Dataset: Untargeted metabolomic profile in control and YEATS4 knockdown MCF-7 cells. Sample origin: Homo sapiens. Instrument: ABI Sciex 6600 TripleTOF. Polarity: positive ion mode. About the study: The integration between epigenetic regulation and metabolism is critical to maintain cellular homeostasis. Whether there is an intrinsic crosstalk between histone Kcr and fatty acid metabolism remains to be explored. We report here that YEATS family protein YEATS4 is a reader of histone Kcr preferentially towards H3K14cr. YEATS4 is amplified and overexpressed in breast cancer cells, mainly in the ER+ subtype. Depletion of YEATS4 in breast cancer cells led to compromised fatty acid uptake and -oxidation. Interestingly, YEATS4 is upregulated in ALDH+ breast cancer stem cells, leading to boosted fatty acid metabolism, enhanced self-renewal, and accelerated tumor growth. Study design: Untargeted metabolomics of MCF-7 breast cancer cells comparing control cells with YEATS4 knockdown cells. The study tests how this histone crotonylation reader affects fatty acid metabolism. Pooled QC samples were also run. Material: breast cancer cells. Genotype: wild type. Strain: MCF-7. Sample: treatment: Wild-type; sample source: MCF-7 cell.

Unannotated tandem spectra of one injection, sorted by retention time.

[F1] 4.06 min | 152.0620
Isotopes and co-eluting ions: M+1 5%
strong (>30%): 135.033 110.036
medium (5-30%): 152.060 107.036 82.041
weak (<5%): 134.052 93.017 83.027 80.027 59.052 55.032 53.011 43.030 41.004

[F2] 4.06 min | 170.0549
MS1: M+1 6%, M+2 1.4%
strong (>30%): 135.039 124.095 122.031 115.056 110.038 109.080 108.010 96.071 93.059 83.068 82.002 70.068 56.967 42.034

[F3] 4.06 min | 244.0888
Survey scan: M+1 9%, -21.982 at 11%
strong (>30%): 244.085 226.083 143.033 112.052 111.005 101.953 101.010 82.999 56.964
medium (5-30%): 154.074 98.958 85.030 66.999 53.948

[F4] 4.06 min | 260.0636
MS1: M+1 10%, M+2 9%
strong (>30%): 98.978
medium (5-30%): 85.029
weak (<5%): 219.111 216.052 177.036 170.056 116.990 116.023 100.973 88.956 86.099 84.048 79.957 72.960

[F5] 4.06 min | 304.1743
strong (>30%): 173.068 170.053 156.048
medium (5-30%): 304.174 154.032 153.029 124.047 111.118 98.985 89.116 86.101 85.033 72.962 56.966

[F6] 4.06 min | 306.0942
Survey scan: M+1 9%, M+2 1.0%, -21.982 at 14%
strong (>30%): 174.045
weak (<5%): 306.091

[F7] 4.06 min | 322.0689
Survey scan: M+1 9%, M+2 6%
strong (>30%): 190.020 174.045
medium (5-30%): 170.055 86.099
weak (<5%): 254.016 238.032 204.044 179.063 167.079 153.027 132.106 98.975 76.929 59.050

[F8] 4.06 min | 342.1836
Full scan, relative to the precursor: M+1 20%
strong (>30%): 301.157 170.055
medium (5-30%): 319.171 284.128 283.143 188.067 153.027 140.042 124.048 86.096 56.966
weak (<5%): 152.043 142.059 72.962

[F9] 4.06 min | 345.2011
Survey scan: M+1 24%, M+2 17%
strong (>30%): 304.171 301.154 285.173 214.098 173.070 170.053 153.027 86.099
medium (5-30%): 286.164 267.160 239.168 188.063 168.092 56.966

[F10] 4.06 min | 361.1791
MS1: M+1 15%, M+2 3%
strong (>30%): 301.157 230.077 170.055 98.976
medium (5-30%): 329.135 320.136 319.171 284.123 283.143 188.063 153.027 140.042 116.005 86.100

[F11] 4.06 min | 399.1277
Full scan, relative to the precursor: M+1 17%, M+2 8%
strong (>30%): 399.131 286.038
medium (5-30%): 320.138 313.141 304.051 301.150 268.031 230.082 188.069 170.056 153.024 102.059 98.980 71.089

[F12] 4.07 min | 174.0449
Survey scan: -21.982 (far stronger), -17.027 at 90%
strong (>30%): 74.930 59.075 58.065
medium (5-30%): 132.910 118.071 113.979 111.985 107.859 96.876 87.110 86.096 77.038 72.083 70.061

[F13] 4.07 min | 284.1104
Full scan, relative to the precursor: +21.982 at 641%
strong (>30%): 152.062
weak (<5%): 135.033 110.038

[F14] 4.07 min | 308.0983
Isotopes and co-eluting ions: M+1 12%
strong (>30%): 152.062
medium (5-30%): 175.048 174.040 135.036
weak (<5%): 308.096 248.088 204.038 203.071 176.053 110.038 101.063 76.022 55.018 53.041

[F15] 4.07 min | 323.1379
strong (>30%): 240.997 98.977
medium (5-30%): 259.006 226.740 210.045 191.027 190.020 174.040 170.051 132.106 94.123 89.121 86.100 56.967

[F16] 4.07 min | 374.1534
strong (>30%): 243.052
medium (5-30%): 294.068 261.066 240.986 218.949 197.046 170.051 156.016 134.102 132.103 129.080 126.861 104.119 98.984

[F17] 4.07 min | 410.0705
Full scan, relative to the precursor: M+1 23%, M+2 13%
strong (>30%): 328.047 174.045
medium (5-30%): 369.097 346.060 238.002 214.962 204.034 149.029 132.111 127.103
weak (<5%): 351.090 252.062 230.077 86.103

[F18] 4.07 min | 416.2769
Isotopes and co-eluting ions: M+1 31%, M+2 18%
strong (>30%): 285.180
medium (5-30%): 330.132 328.060 320.133 303.194 271.058 267.169 244.063 243.056 239.168 174.042 132.907 111.044 86.097

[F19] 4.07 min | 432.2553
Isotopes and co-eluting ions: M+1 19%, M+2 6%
strong (>30%): 301.152
medium (5-30%): 319.166 312.068 285.175
weak (<5%): 346.125 337.122 331.065 286.035 284.132 283.025 243.054 230.075 170.056 86.097

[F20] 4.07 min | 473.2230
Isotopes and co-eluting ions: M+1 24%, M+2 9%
strong (>30%): 473.222
medium (5-30%): 431.167 319.168 312.075 301.149
weak (<5%): 145.984 132.108 131.113 126.894 118.886 86.094 59.059 45.947 41.904

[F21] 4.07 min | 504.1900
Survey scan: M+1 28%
strong (>30%): 504.193
medium (5-30%): 473.222
weak (<5%): 471.200 403.145 391.108 384.149 373.091 357.116 344.047 329.805 295.078 259.846 254.003 132.090

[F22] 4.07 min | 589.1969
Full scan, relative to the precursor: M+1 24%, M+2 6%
strong (>30%): 306.093
medium (5-30%): 174.042
weak (<5%): 504.196 470.197

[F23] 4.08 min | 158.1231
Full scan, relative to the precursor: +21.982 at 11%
strong (>30%): 158.124 98.100 84.083
medium (5-30%): 98.976 72.084 71.029 70.067 69.071 67.057 58.072 57.939 54.987 46.067 41.040

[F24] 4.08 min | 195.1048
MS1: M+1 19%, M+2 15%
strong (>30%): 158.128 149.110 133.046 124.067 110.076 109.074 98.979 95.000 86.100 85.013 84.080 82.017 75.043 51.008

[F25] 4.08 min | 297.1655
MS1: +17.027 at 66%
strong (>30%): 238.102 214.964 196.952 170.056 137.061 132.103 123.059 120.083 112.901 103.038 86.100 85.025 69.036 62.056

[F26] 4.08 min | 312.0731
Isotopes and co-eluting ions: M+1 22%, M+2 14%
strong (>30%): 170.056
medium (5-30%): 252.060 230.075 198.981 188.063 140.043 98.975 56.966
weak (<5%): 152.043 142.059 138.962 124.048 108.015 86.100

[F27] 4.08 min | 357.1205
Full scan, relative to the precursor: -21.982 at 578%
strong (>30%): 296.942 256.018 238.028 226.997 226.022 204.028 190.098 170.054
medium (5-30%): 145.051 142.935 110.982 98.979 58.065 56.967

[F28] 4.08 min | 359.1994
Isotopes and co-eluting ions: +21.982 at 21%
strong (>30%): 301.147 284.132 283.143 170.053 86.097
medium (5-30%): 257.971 256.974 153.027 152.041 133.108 132.106 124.059 98.979 45.034

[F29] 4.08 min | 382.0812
strong (>30%): 301.159 250.034 190.010 170.058
medium (5-30%): 341.152 324.139 248.082 212.069 166.097 123.857 107.922 99.095 98.980 86.100

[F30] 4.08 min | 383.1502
strong (>30%): 383.155 323.142 301.154 270.064
medium (5-30%): 288.081 256.974 240.988 170.203 170.049 166.884 138.853 112.844 86.094 42.999

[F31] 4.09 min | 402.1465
strong (>30%): 301.157 289.057
medium (5-30%): 343.083 337.117 323.140 319.171 256.970 184.121 170.051 132.112 123.081 86.937 86.095 46.034

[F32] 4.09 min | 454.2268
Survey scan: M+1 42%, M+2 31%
strong (>30%): 454.226 396.146 341.131 323.140 319.161 213.923
medium (5-30%): 254.164 197.064 190.008 188.993 174.996 164.911 146.936 72.084

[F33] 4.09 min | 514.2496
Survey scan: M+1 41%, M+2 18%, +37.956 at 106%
strong (>30%): 473.222 454.226 383.158
medium (5-30%): 433.113 414.971 401.160 280.710 244.247 212.020 205.063 192.845 171.174 138.994 97.961

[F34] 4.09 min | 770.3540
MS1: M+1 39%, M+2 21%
strong (>30%): 770.357 313.273
medium (5-30%): 748.299 569.030 472.235 454.229 383.142 245.816 234.993 182.065 147.064 137.860 132.112 59.963

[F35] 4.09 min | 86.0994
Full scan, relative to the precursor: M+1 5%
strong (>30%): 44.051 43.056 41.041
medium (5-30%): 57.059 54.000 42.035
weak (<5%): 71.072 70.074 58.036 56.043 53.002 50.999 46.954 44.972

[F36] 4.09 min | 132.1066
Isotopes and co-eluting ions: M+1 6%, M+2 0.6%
strong (>30%): 44.050 43.055
medium (5-30%): 86.099 41.040
weak (<5%): 69.071

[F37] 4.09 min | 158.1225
strong (>30%): 158.121
medium (5-30%): 112.117 102.060 98.099 95.052 86.100 72.046 67.056 58.066 44.050
weak (<5%): 140.106 98.979 84.083 71.076

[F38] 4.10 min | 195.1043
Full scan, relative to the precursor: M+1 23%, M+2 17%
strong (>30%): 158.125 124.064 123.006 122.879 115.011 102.915 98.980 95.998 95.001 86.100 85.017 82.015 48.962 45.033

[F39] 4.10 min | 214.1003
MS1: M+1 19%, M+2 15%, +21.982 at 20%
strong (>30%): 168.092 111.010 86.098 82.999
medium (5-30%): 124.097 112.930 109.052 101.014 100.029 98.980 69.068 44.051 41.038 40.916

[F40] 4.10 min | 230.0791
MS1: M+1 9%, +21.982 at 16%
strong (>30%): 98.979
medium (5-30%): 153.024 140.043 124.048 108.014 56.965
weak (<5%): 170.056 122.029 116.987 84.960 81.998 72.958 71.951 54.985

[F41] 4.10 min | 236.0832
strong (>30%): 178.085 154.077 124.062 98.978 86.099 81.032 56.965
medium (5-30%): 97.015 94.015 71.957 68.986 62.041 54.984 43.018

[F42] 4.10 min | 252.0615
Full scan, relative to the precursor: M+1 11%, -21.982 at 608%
strong (>30%): 170.055 124.045 56.966
medium (5-30%): 152.041 142.058 140.042 128.994 125.035 122.029 108.013 100.993 99.059 84.963 72.962

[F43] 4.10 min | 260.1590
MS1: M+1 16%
strong (>30%): 98.978 85.030
weak (<5%): 144.109 140.047 136.922 124.045 116.990 103.038 86.099 71.954 60.081 56.966 54.985 43.018

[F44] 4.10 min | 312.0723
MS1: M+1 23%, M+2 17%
strong (>30%): 198.985 170.055
medium (5-30%): 217.001 211.082 188.067 182.985 156.966 124.047 98.979 85.030 72.960 56.968
weak (<5%): 100.960 45.032

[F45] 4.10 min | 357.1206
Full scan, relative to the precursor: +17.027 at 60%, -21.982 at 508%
strong (>30%): 337.120 328.052 274.950 272.015 257.978 256.970 254.007 228.046 226.024 224.210 214.962 98.979
medium (5-30%): 108.980 74.074

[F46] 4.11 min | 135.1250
strong (>30%): 89.119 46.076 44.050
medium (5-30%): 72.095 61.084 45.058 43.921 43.053 40.031
weak (<5%): 58.078 55.016 54.001 45.941 41.042

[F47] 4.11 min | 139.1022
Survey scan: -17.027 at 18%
strong (>30%): 81.046 56.966
medium (5-30%): 54.035
weak (<5%): 139.105 122.079 110.077 83.050 80.019 69.047 67.041 63.900 52.024 45.057 42.036

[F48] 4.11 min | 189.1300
strong (>30%): 119.075 86.098 69.070
medium (5-30%): 144.080 118.069 106.968 84.079 81.045 44.050 41.039
weak (<5%): 91.058 72.084 67.056 56.968

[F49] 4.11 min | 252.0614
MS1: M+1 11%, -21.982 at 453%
strong (>30%): 170.055 140.040 124.045 108.014 98.979 56.965
medium (5-30%): 152.041 128.993 126.025 122.031 100.994 84.962 81.997 72.964

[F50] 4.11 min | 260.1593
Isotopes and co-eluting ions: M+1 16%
strong (>30%): 98.979 85.029
weak (<5%): 260.159 157.135 144.112 140.043 124.048 116.986 86.099 84.078 60.085 57.035 54.987 43.018

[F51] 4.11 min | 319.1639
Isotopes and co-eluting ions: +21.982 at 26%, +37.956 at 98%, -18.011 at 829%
strong (>30%): 301.152 170.053 98.978 86.099 85.034
medium (5-30%): 172.950 167.932 162.826 153.024 145.067 128.013 125.077 60.032 51.045

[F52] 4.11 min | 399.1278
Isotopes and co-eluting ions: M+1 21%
strong (>30%): 399.128 286.040 256.975
medium (5-30%): 358.066 304.044 298.094 274.987 268.024 136.065 123.895 117.115 98.983 89.863 41.025

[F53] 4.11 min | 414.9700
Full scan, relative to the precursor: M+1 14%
strong (>30%): 256.977 243.059
medium (5-30%): 357.125 333.053 314.075 312.070 274.987 270.057 244.035 98.982 89.930 86.098 70.065 60.045

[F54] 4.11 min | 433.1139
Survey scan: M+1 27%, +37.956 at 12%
strong (>30%): 433.116 244.021
medium (5-30%): 392.056 342.064 341.048 332.050 320.023 286.035 256.981 214.962 149.062 145.921 135.137 86.101

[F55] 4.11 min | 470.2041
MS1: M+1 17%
strong (>30%): 470.198
medium (5-30%): 433.113 368.990 328.050 296.955 286.052 256.977 226.123 132.103 124.101 110.001 106.949 101.079 86.099

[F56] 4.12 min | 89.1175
strong (>30%): 43.031
medium (5-30%): 72.081 71.050 58.033 57.054 55.028 47.957 47.072 46.969 46.015 45.034 44.061 43.931 42.039

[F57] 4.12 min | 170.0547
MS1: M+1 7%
strong (>30%): 70.067 56.964
medium (5-30%): 124.092 115.056 111.094 110.073 100.993 93.061 92.052 83.065 51.006 48.993 47.992 42.032

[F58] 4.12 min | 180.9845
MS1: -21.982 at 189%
strong (>30%): 98.978
medium (5-30%): 54.986
weak (<5%): 71.953 56.965

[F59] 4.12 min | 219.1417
strong (>30%): 98.978 72.083
medium (5-30%): 146.066 86.099 74.059 60.046 55.057
weak (<5%): 173.072 131.061 128.057 121.078 56.965 56.051 44.050

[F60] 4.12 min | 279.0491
strong (>30%): 149.027
medium (5-30%): 201.046 98.979 57.070
weak (<5%): 238.004 159.002 121.039 110.979 84.960 74.934 72.080 41.041

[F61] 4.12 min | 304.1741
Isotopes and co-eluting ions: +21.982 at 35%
strong (>30%): 201.056 200.938 173.070 170.051 149.029 121.033 98.976 85.034
medium (5-30%): 110.979 80.001 69.954 60.033 57.068 49.952

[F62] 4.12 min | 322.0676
strong (>30%): 322.070 305.207 204.040 190.018 98.976 86.099
medium (5-30%): 169.107 153.065 149.871 149.101 147.013 122.907 111.087 62.073

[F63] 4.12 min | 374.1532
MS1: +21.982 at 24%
strong (>30%): 243.052
medium (5-30%): 261.069 256.970 226.121 210.982 198.979 197.051 172.946 171.007 170.055 148.916 131.061 110.141 86.100

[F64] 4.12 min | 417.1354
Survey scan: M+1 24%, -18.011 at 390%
strong (>30%): 417.136 360.007 357.133 326.080 317.155 304.046 268.029
medium (5-30%): 212.120 176.151 111.039 87.099 86.094 85.107 69.034

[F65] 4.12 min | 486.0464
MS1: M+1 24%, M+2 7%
strong (>30%): 486.047 384.957 357.125 355.130 341.139 328.055 312.935 284.156
medium (5-30%): 189.985 175.217 130.146 121.104 120.147 80.050

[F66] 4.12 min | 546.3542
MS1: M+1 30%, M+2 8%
strong (>30%): 546.354 260.206 242.192 129.108 86.096
medium (5-30%): 528.355 433.271 373.297 287.154 84.082
weak (<5%): 486.054 147.115 146.067 132.105

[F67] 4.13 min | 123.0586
strong (>30%): 80.052 42.036
medium (5-30%): 123.059 82.057 78.037 53.039 41.029
weak (<5%): 108.074 79.036 63.001 51.028 48.971 48.035 40.021

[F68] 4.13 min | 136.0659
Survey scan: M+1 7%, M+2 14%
strong (>30%): 136.064 119.038 92.028
medium (5-30%): 109.015 94.044 91.054 80.051 67.032 65.014
weak (<5%): 55.032 53.997 45.056 44.055 40.027

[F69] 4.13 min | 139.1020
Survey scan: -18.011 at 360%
strong (>30%): 81.046 56.966
medium (5-30%): 122.076 119.038 54.037
weak (<5%): 95.071 94.041 93.046 92.906 84.058 70.041 69.043 55.022 43.030

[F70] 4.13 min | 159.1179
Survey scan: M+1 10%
strong (>30%): 72.082 55.055 42.034
medium (5-30%): 142.068 132.084 130.071 117.059 115.054 113.112 98.978 59.050
weak (<5%): 116.053 105.074 96.082

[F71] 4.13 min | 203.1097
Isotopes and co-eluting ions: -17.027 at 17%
strong (>30%): 157.050 120.078 117.059 86.065 72.081 44.051
medium (5-30%): 130.067 119.073 111.010 101.975 98.975 83.001 59.062 55.055

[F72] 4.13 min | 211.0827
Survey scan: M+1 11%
strong (>30%): 56.965
medium (5-30%): 152.038 142.063 124.048 122.036 113.996 108.014 100.998 83.977
weak (<5%): 83.053 81.005 71.956 70.068 56.049

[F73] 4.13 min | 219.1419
strong (>30%): 98.979 86.096 72.081 60.046
medium (5-30%): 146.064 131.063 128.049 102.975 71.954 69.075 56.050 55.055
weak (<5%): 56.973 42.037

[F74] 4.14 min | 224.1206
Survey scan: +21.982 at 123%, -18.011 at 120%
strong (>30%): 182.105 164.095 131.065 120.086 111.044 110.066 108.046 100.971 98.978 72.083 69.034 60.045 43.018 41.029

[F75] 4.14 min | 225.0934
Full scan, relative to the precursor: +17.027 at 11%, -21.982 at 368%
strong (>30%): 111.008 101.012 83.000
medium (5-30%): 124.026 105.036 101.951 96.084 83.979 81.048 70.067 66.031 50.016 44.051 43.017

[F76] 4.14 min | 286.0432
strong (>30%): 204.040 147.017
medium (5-30%): 186.033 176.044 172.953 160.046 156.950 154.940 153.060 152.066 84.075 72.963 67.983 56.965

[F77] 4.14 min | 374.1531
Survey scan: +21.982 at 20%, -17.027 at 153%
strong (>30%): 354.119 243.050 210.984 184.011 154.935 152.057 56.963
medium (5-30%): 157.080 156.939 156.016 144.921 113.052 92.102 69.894

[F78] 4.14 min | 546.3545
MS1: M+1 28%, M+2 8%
strong (>30%): 546.354 260.204 129.104
medium (5-30%): 528.345 433.268 373.305 287.149 242.192 86.096 84.084
weak (<5%): 374.262 259.158 197.175 174.071

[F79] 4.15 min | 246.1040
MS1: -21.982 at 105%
strong (>30%): 85.030
medium (5-30%): 184.119 113.987 102.980 98.978 95.897 81.074 72.086 67.981 60.082 59.077 58.067 57.074 56.971

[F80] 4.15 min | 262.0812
strong (>30%): 188.080 146.067 142.036 98.976 85.032
medium (5-30%): 130.072 114.925 111.985 100.980 99.981 67.985 60.024 56.967 52.023

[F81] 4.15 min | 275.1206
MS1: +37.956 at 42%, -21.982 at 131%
strong (>30%): 275.118 217.119 214.973 169.096 102.971 98.978 86.096
medium (5-30%): 145.096 139.045 130.076 116.863 111.005 74.010 67.987

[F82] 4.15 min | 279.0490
strong (>30%): 149.029
medium (5-30%): 201.050 98.976 57.070
weak (<5%): 189.022 171.009 167.035 159.002 121.035 110.977 93.032 74.931 65.041 41.042

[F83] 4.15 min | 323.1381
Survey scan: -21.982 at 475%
strong (>30%): 240.999 149.031 98.976
medium (5-30%): 279.100 259.009 243.059 205.049 201.056 170.998 158.029 110.982 79.006 74.934 57.070

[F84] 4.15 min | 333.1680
strong (>30%): 240.997 214.960 170.067 159.096 130.055
medium (5-30%): 184.171 149.811 147.085 137.082 132.084 131.924 108.093 98.987 86.094

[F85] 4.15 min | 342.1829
strong (>30%): 301.150 240.997 170.053
medium (5-30%): 319.166 284.130 283.148 214.962 188.065 153.029 152.062 124.048 98.976 59.061 56.968

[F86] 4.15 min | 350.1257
strong (>30%): 301.152 240.997 230.080 170.056 98.979
medium (5-30%): 147.088 140.042 138.010 124.048 120.089 111.967 86.096 70.068 49.005

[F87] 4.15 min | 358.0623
strong (>30%): 256.972
medium (5-30%): 274.980 214.964 158.017 98.978
weak (<5%): 341.113 297.158 286.038 238.002 154.937 125.912 120.090 119.883 74.938

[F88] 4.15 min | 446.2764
strong (>30%): 328.055 256.970 163.101 129.138 121.905 103.041 89.061
medium (5-30%): 133.100 121.070 116.068 98.975 87.047 74.047 53.958

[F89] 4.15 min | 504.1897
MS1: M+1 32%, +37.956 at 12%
strong (>30%): 504.190
medium (5-30%): 362.031 133.088 89.063
weak (<5%): 233.185 229.158 226.096 214.962 207.252 185.149 172.006 156.053 150.912 130.893

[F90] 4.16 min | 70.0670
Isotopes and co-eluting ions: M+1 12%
strong (>30%): 67.184 58.234 57.573 57.179 56.669 55.020 53.899 53.017 51.081 49.073 48.925 44.603 43.917 40.948

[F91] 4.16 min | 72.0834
strong (>30%): 72.083 68.390 56.049
medium (5-30%): 62.600 61.884 61.428 60.516 59.786 58.792 58.415 43.993 43.043 42.033 40.981
